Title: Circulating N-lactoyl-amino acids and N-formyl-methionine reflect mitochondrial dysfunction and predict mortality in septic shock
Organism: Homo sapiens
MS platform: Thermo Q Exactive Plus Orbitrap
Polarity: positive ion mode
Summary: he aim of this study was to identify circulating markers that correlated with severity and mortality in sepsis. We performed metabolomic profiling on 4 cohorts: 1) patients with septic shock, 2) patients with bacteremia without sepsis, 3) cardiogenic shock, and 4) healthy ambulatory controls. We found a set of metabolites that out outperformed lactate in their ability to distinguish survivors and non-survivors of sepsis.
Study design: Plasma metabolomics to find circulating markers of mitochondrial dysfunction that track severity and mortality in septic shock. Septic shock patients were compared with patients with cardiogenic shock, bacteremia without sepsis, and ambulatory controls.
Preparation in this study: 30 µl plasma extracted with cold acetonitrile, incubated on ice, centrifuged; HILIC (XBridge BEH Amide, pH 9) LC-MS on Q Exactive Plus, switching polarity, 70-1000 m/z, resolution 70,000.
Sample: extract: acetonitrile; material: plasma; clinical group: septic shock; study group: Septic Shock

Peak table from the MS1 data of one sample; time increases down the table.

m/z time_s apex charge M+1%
230.152 300 4.5e5 - -
546.106 300 2.7e5 - -
586.358 300 1.5e5 - -
321.201 300 1.3e5 - -
624.215 301 7.2e5 - -
95.060 301 5.7e5 - -
266.102 301 2.6e5 - -
106.065 301 2.5e5 - -
174.112 301 2.3e5 - -
350.117 301 2.3e5 - -
497.165 303 1.2e6 - -
91.054 303 9.0e5 - -
212.103 303 6.8e5 - -
433.236 303 6.7e5 - -
205.101 303 6.2e5 - -
195.065 303 6.2e5 - -
231.134 303 4.2e5 - -
103.054 303 4.2e5 - -
285.112 303 2.7e5 - -
177.055 303 2.7e5 - -
185.092 303 2.6e5 - -
678.238 304 1.2e6 - -
343.115 304 7.7e5 1 19
157.097 304 5.6e5 - -
158.092 304 4.9e5 - -
189.087 304 4.2e5 - -
116.755 304 2.8e5 - -
179.070 304 2.4e5 - -
129.785 304 2.3e5 - -
654.225 304 2.2e5 - -
136.022 304 1.8e5 - -
135.080 304 1.0e5 - -
160.108 305 6.8e5 - -
622.179 305 6.8e5 1 30
145.097 305 5.9e5 - -
177.087 305 5.4e5 - -
643.380 305 2.2e5 - -
492.208 305 2.1e5 - -
517.132 305 2.0e5 - -
103.050 305 1.8e5 - -
